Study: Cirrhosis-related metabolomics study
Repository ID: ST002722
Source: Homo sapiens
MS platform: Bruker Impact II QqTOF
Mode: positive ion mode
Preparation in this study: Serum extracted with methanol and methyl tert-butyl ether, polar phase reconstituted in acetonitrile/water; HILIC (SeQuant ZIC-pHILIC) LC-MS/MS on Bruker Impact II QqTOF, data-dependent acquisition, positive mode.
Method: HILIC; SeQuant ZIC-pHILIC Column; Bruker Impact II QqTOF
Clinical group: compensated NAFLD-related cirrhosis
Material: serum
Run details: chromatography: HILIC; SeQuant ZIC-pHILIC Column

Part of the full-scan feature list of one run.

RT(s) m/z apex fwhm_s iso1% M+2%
1106 384.907 1.3e3 21 - -
1106 414.897 1.0e3 19 - -
1106 452.895 8.9e2 21 - -
1106 332.893 8.6e2 17 - -
1106 594.881 7.6e2 11 - -
1106 288.929 7.3e2 25 - -
1106 602.889 5.7e2 9 - -
1106 498.896 5.6e2 15 - -
1106 484.882 4.8e2 17 - -
1109 220.902 1.2e3 14 - -
1109 318.878 8.0e2 21 - -
1110 400.882 5.8e2 17 - -
1111 302.904 2.4e3 26 - -
1111 468.870 7.4e2 9 - -
1111 304.901 7.4e2 15 - -
1111 204.928 1.7e3 30 - -
1111 632.871 6.9e2 3 - -
1113 616.896 7.4e2 4 - -
1113 96.925 3.9e2 2 - -
1114 580.869 5.3e2 6 - -
1116 112.896 5.7e2 5 - -
1116 121.970 3.4e2 4 - -
1117 288.886 5.4e2 5 - -
1117 124.923 1.1e3 29 - -
1117 157.018 7.4e2 14 - -
1119 332.894 5.1e2 7 - -
1128 132.102 3.9e2 4 - -
1130 106.951 6.4e2 3 - -
1130 268.997 4.2e2 4 - -
1132 147.113 3.9e2 2 - -
1136 311.202 5.5e2 10 - -
1136 218.943 3.9e2 2 - -
1137 172.990 3.9e2 4 - -
1138 202.970 5.5e2 3 - -
1141 158.997 4.5e2 7 - -
1142 186.996 6.8e2 10 - -
1143 132.102 3.9e2 3 - -
1144 175.028 6.4e2 11 - -
1145 125.071 6.6e2 5 - -
1146 140.069 9.8e2 6 - -
